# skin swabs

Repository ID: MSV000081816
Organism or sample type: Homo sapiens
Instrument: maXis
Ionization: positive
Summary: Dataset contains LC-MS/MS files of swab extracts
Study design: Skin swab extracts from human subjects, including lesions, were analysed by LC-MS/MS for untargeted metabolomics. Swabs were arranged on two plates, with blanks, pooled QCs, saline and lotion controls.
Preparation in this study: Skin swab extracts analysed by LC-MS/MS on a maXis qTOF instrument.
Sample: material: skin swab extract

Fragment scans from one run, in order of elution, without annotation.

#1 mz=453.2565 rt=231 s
major (above 10% of base peak): 103.078 133.081 154.061 157.092 177.108 193.050 194.054 218.136 237.052 237.076 311.204 348.098 371.220 441.272

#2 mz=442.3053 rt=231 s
major (above 10% of base peak): 133.086 149.020 177.110 188.103 193.048 221.144 237.079 239.155 255.087 309.189 350.951 413.741 420.651 425.277

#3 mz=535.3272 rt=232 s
major (above 10% of base peak): 89.063 103.039 133.084 175.005 177.116 178.123 221.145 225.098 226.861 248.151 319.672 432.152 462.529 516.289

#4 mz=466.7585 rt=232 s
major (above 10% of base peak): 89.059 149.025 193.049 237.073 239.136 327.203 457.216
minor (below 10%): 147.118 159.054 289.096 306.148 309.199 422.297 432.173

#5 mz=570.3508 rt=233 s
major (above 10% of base peak): 89.058 133.087 177.110 243.146 265.169 287.145 298.169 306.200 346.197 354.223 401.809 439.253 474.262 566.256

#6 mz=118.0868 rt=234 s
major (above 10% of base peak): 118.087
minor (below 10%): 117.687

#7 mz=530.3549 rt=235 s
major (above 10% of base peak): 87.050 101.063 145.084 147.096 215.124 234.138 239.122 252.165 327.187 499.232 513.324 514.260 525.287 530.355

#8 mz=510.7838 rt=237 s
major (above 10% of base peak): 89.060 124.080 133.088 177.118 182.065 189.052 193.049 210.115 218.095 230.141 267.160 297.093 484.152 490.197

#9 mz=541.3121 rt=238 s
major (above 10% of base peak): 89.059 133.088 174.078 177.111 193.048 194.053 205.056 219.065 237.076 276.818 281.106 431.203 532.795 537.310

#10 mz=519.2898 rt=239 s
major (above 10% of base peak): 80.058 89.059 103.071 111.070 177.112 193.055 214.089 237.076 309.728 369.699 393.210 413.750 424.266 450.740

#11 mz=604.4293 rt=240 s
major (above 10% of base peak): 89.062 133.087 191.125 193.055 233.134 302.172 337.239 389.989 435.083 507.267 521.337 587.378 602.404 604.433

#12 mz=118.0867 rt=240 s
major (above 10% of base peak): 118.087
minor (below 10%): 91.054

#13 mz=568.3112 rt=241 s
major (above 10% of base peak): 103.075 133.086 134.093 177.117 184.109 193.050 199.124 231.136 237.082 309.197 399.175 565.317 565.363 565.430

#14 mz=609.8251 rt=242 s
major (above 10% of base peak): 89.060 133.108 177.111 193.049 194.055 203.063 237.077 281.101 347.694 364.224 601.323 607.376 607.855 609.829

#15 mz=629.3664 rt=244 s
major (above 10% of base peak): 133.086 134.091 140.048 176.076 193.051 237.075 394.691 436.251 548.385 559.268 620.849 623.867 624.332 629.366

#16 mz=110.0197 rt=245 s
major (above 10% of base peak): 77.998 79.014 98.014 103.023 110.021

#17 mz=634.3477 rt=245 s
major (above 10% of base peak): 133.087 177.111 193.048 216.125 237.078 265.161 281.177 326.128 438.199 540.127 590.033 623.830 632.345 632.375

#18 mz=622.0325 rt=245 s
major (above 10% of base peak): 133.087 622.031
minor (below 10%): 177.109 206.985 217.115 239.167 274.939 369.139 393.975 477.987 540.005 540.030 620.232 620.411

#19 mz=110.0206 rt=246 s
major (above 10% of base peak): 87.005 99.012 110.019

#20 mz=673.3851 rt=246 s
major (above 10% of base peak): 89.060 133.088 177.112 183.082 193.048 194.053 235.113 237.078 269.129 325.678 369.153 576.357 665.377 673.375

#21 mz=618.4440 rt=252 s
major (above 10% of base peak): 133.082 205.143 225.925 249.905 255.203 266.152 309.191 322.192 329.956 354.027 394.973 540.014 580.014 618.447

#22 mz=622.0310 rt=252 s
major (above 10% of base peak): 622.033
minor (below 10%): 107.046 177.116 205.060 245.934 251.930 252.151 283.173 290.924 315.189 331.946 393.973 476.000 602.420

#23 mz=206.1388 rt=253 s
major (above 10% of base peak): 102.060 124.077 163.937 165.112 170.115 179.071 188.126 206.142

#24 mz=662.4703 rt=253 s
major (above 10% of base peak): 86.097 101.070 104.055 110.069 191.133 207.121 221.138 233.161 252.126 419.916 556.220 573.288 625.373 660.450

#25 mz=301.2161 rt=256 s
major (above 10% of base peak): 135.045 148.120 164.921 173.137 185.130 187.149 189.164 199.154 213.172 237.099 241.131 241.913 242.147 285.076

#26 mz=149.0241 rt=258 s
major (above 10% of base peak): 119.081 121.031 149.021

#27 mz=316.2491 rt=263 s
major (above 10% of base peak): 131.086 257.170 297.172 299.207 314.270 316.249
minor (below 10%): 98.070 155.141 179.107 184.010 206.155 241.154 253.210 254.203

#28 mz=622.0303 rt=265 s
major (above 10% of base peak): 177.115 622.030
minor (below 10%): 87.048 89.060 245.934 251.145 271.936 274.931 284.124 319.150 351.962 393.976 475.882 530.071

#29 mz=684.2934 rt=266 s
major (above 10% of base peak): 113.063 133.089 193.051 341.096 386.086 425.206 504.251 562.272 628.232 648.173 681.357 681.448 681.523 682.439

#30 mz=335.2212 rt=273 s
major (above 10% of base peak): 93.101 109.098 119.079 131.094 139.108 208.096 217.129 231.137 239.114 248.043 271.208 272.215 301.203 333.205

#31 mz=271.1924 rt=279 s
major (above 10% of base peak): 95.088 135.081 179.036 202.080 211.167 217.154 224.049 230.908 237.093 240.231 241.237 255.164 258.090 271.192

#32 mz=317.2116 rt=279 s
major (above 10% of base peak): 133.108 173.043 183.067 188.115 211.149 229.155 233.085 243.218 257.080 269.193 271.206 275.160 289.117 315.158

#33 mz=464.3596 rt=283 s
major (above 10% of base peak): 118.087 141.093 159.101 245.078 265.929 273.114 288.252 291.268 335.221 374.332 398.367 444.449 449.287 464.359

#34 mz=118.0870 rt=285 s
major (above 10% of base peak): 118.087 118.112

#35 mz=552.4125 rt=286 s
major (above 10% of base peak): 124.083 133.088 162.033 184.042 191.125 206.056 223.063 292.089 295.195 314.227 381.179 490.208 526.999 552.408

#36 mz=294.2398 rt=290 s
major (above 10% of base peak): 159.117 162.094 237.096 252.966

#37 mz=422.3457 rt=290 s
major (above 10% of base peak): 199.142 203.104 226.254 227.140 242.248 289.185 404.344 405.951 419.786 420.333 422.350
minor (below 10%): 206.053 331.305 356.264

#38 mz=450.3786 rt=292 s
major (above 10% of base peak): 256.261 450.379
minor (below 10%): 112.077 133.083 205.035 274.165 277.114 300.285 375.216 396.749 417.250 435.159 446.381 448.045

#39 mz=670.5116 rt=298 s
major (above 10% of base peak): 133.086 177.116 193.059 385.089 477.412 667.459 670.511
minor (below 10%): 103.038 110.036 368.195 369.149 432.382 476.392 658.928

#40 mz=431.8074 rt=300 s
major (above 10% of base peak): 119.086 147.101 177.129 199.115 219.170 228.119 247.157 276.217 277.217 321.240 392.298 397.001 416.770 429.264

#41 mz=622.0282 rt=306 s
major (above 10% of base peak): 619.397 620.404 622.031
minor (below 10%): 155.103 177.112 221.145 416.252 477.984 559.180 560.758 604.270 611.574 618.181 619.213

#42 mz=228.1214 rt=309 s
major (above 10% of base peak): 158.995 169.061 186.953 191.178 199.132 228.124

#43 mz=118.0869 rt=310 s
major (above 10% of base peak): 99.946 118.085

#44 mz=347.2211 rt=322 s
major (above 10% of base peak): 120.090 136.063 155.084 253.132 280.082 285.188 345.298 347.223
minor (below 10%): 179.175 268.215 279.219 301.179 327.213 331.243

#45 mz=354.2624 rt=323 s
major (above 10% of base peak): 335.225 336.237 354.258
minor (below 10%): 95.083 191.107 228.122 229.076 245.155 245.230 257.230 259.209 273.223 278.701 311.194

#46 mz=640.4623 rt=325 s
major (above 10% of base peak): 133.084 358.299 359.192 359.226 359.299 402.327 446.345 447.339 490.384 582.635 596.428 605.290 637.386 640.461

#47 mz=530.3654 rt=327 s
major (above 10% of base peak): 162.034 197.127 325.185 528.344 528.812 530.364
minor (below 10%): 131.104 191.132 208.097 312.907 425.165 427.029 511.254 523.859

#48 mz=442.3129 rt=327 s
major (above 10% of base peak): 209.101 241.126 288.184 325.143 338.142 378.160 382.277 395.296 404.203 407.308 414.178 423.286 436.252 442.313

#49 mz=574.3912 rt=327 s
major (above 10% of base peak): 89.062 95.086 103.039 103.073 193.052 233.051 233.216 291.125 319.232 512.183 555.321 563.338 571.455 574.395

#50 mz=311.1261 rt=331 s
major (above 10% of base peak): 131.051 143.007 161.130 179.054 193.134 227.065 247.216 265.109 268.137 275.188 283.243 287.123 293.205 295.228

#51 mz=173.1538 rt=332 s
major (above 10% of base peak): 89.056 89.079 101.064 103.076 117.088 118.082 149.941 173.156
minor (below 10%): 97.094

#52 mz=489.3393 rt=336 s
major (above 10% of base peak): 138.095 367.254 486.335 487.337 487.404 489.345
minor (below 10%): 170.186 178.061 239.148 281.170 307.159 314.144 319.298 319.698

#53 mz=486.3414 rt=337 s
major (above 10% of base peak): 486.340
minor (below 10%): 163.113 174.114 233.194 249.166 313.184 321.127 331.196 355.760 375.167 426.203 467.349 478.323 479.819

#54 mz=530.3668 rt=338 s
major (above 10% of base peak): 530.367
minor (below 10%): 87.046 123.119 145.087 166.088 195.115 228.133 351.243 366.225 374.200 382.162 527.334 527.835 528.411

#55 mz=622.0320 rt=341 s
major (above 10% of base peak): 227.929 315.193 338.176 477.987 622.027
minor (below 10%): 174.124 182.124 200.108 245.938 291.943 329.955 540.024 619.432 620.392

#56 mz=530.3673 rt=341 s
major (above 10% of base peak): 89.062 157.119 323.027 339.244 345.028 359.216 362.149 496.291 514.367 516.373 528.354 528.398 528.433 530.361

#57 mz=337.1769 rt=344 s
major (above 10% of base peak): 89.060 205.204 223.112 238.111 242.127 255.196 259.090 273.217 291.126 291.190 299.199 301.218 335.214 337.173

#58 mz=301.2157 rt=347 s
major (above 10% of base peak): 133.105 149.135 169.102 173.136 222.134 224.111 233.156 255.215 257.227 272.213 273.198 283.166 283.264 301.220

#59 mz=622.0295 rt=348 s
major (above 10% of base peak): 297.203 540.002 620.406 622.033
minor (below 10%): 103.079 117.055 245.935 295.242 303.293 355.140 458.983 541.009 558.016 619.402

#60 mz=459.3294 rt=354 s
major (above 10% of base peak): 363.312 459.331
minor (below 10%): 151.095 161.130 255.217 277.101 299.167 364.315 380.337 393.282 420.142 432.296 439.337 457.266

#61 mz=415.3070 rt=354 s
major (above 10% of base peak): 415.304
minor (below 10%): 97.066 121.106 127.147 135.119 151.094 177.124 187.108 205.129 237.194 240.177 335.154 413.193 413.333

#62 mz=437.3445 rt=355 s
major (above 10% of base peak): 141.135 160.979 177.091 187.150 209.117 212.203 243.158 270.241 303.219 355.278 391.336 399.326 420.349 437.349

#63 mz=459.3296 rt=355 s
major (above 10% of base peak): 363.309 459.329
minor (below 10%): 103.047 133.085 195.121 195.151 201.161 319.236 363.438 364.319 397.283 411.352 417.341 443.264

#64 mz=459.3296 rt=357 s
major (above 10% of base peak): 456.328 459.328
minor (below 10%): 89.057 183.134 192.146 286.096 363.307 380.342 400.289 413.192 419.172 447.165 452.298 457.336

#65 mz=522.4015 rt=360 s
major (above 10% of base peak): 240.232 241.237 478.372 522.400
minor (below 10%): 212.240 479.379 494.409

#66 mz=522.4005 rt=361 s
major (above 10% of base peak): 240.232 241.234 478.374 522.402
minor (below 10%): 212.235 479.376 488.271 494.405

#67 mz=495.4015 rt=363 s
major (above 10% of base peak): 240.232 254.247 255.251 478.377 479.380 492.391
minor (below 10%): 212.236 241.239 256.256 448.363 450.372 493.274 493.397

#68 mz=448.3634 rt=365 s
major (above 10% of base peak): 254.248 255.250 448.363

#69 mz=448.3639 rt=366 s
major (above 10% of base peak): 254.247 255.250 318.204 327.211 329.171 405.335 406.372 407.187 427.149 434.340 448.365
minor (below 10%): 215.141 382.705 401.182

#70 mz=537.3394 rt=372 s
major (above 10% of base peak): 399.307 457.224 495.224 537.340
minor (below 10%): 125.130 133.083 177.119 191.115 227.198 239.167 283.197 425.215 459.306 479.272

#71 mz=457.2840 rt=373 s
major (above 10% of base peak): 195.123 377.325 378.334
minor (below 10%): 85.099 89.060 133.088 135.120 178.117 217.160 377.371 378.395 379.330 455.335 455.369

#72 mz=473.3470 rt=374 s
major (above 10% of base peak): 195.121 377.326 473.345
minor (below 10%): 89.057 113.965 131.072 133.084 205.115 227.201 241.162 257.151 378.332 394.351 471.344

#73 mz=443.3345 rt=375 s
major (above 10% of base peak): 195.121 227.201 363.311 364.317 443.334
minor (below 10%): 107.071 121.068 133.088 233.188 315.178 365.317 423.335 424.328 441.362

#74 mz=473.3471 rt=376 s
major (above 10% of base peak): 377.326 473.344
minor (below 10%): 177.107 195.117 237.149 306.161 378.326 393.156 394.349 395.353 410.144 471.238 471.294 471.329

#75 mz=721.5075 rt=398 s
major (above 10% of base peak): 719.499 721.506
minor (below 10%): 87.041 133.012 133.090 160.985 165.080 177.099 189.149 261.227 353.220 504.194 682.392 718.543

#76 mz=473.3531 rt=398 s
major (above 10% of base peak): 103.077 133.086 159.116 187.137 195.120 219.267 271.240 314.251 385.346 391.341 455.359 457.367 471.345 473.354

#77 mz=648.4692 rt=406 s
major (above 10% of base peak): 133.087 261.220 305.254 306.251 631.460 632.449 648.471
minor (below 10%): 147.098 199.104 205.146 221.135 443.298 589.452 646.430

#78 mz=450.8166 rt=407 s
major (above 10% of base peak): 89.060 133.085 177.112 188.107 210.114 221.148 222.141 238.135 254.141 340.721 348.725 351.200 351.699 359.185

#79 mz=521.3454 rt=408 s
major (above 10% of base peak): 518.841 521.346
minor (below 10%): 89.059 131.106 134.089 147.108 155.067 161.133 215.200 351.242 421.217 518.340 519.345 519.836

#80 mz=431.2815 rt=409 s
major (above 10% of base peak): 311.292 330.195 428.771 429.331 431.281
minor (below 10%): 117.108 133.086 208.141 329.177 329.689 331.176 347.168 358.291 371.172

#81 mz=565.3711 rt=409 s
major (above 10% of base peak): 562.869 565.372
minor (below 10%): 89.062 131.106 147.099 185.189 229.215 273.248 287.258 325.206 383.262 487.365 562.366 563.370

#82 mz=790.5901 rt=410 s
major (above 10% of base peak): 89.059 133.087 177.114 790.587
minor (below 10%): 131.071 175.095 221.134 223.160 389.271 591.356 706.866 753.039 788.453 788.586

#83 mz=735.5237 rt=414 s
major (above 10% of base peak): 735.523
minor (below 10%): 102.062 179.131 285.158 392.243 472.657 495.346 580.309 585.258 731.573 732.568 733.437 733.508 733.633

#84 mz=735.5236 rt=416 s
major (above 10% of base peak): 735.522
minor (below 10%): 103.075 133.082 193.049 311.164 311.193 375.160 452.804 665.460 700.939 710.249 732.605 733.419 733.507

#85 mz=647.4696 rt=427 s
major (above 10% of base peak): 647.471
minor (below 10%): 180.096 213.010 265.189 323.205 388.250 435.251 551.227 558.335 585.708 627.883 638.372 645.370 645.448

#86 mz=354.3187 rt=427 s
major (above 10% of base peak): 97.046 111.124 113.077 117.073 142.068 313.292 331.299 332.310 354.320
minor (below 10%): 81.014 91.052 195.103 263.236 335.328

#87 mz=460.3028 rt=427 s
major (above 10% of base peak): 87.044 147.099 155.971 191.147 225.179 244.157 263.239 351.153 382.773 395.155 421.260 458.285 458.380 460.298

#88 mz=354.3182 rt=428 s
major (above 10% of base peak): 101.038 136.888 188.146 313.291 314.298 321.312 331.301 332.303 338.339 352.361 354.318
minor (below 10%): 99.061 335.299 345.318

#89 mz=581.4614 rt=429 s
major (above 10% of base peak): 96.047 104.079 162.123 169.197 171.173 185.191 186.204 219.175 229.213 287.271 447.360 579.353 579.879 581.463

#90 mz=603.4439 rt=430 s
major (above 10% of base peak): 603.443
minor (below 10%): 97.099 132.126 134.086 147.107 161.133 271.148 281.101 301.138 392.362 421.243 544.373 563.371 600.405

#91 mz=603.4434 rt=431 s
major (above 10% of base peak): 603.438
minor (below 10%): 133.090 140.065 177.111 191.128 273.234 285.162 319.213 349.185 381.395 419.266 440.262 545.420 601.431
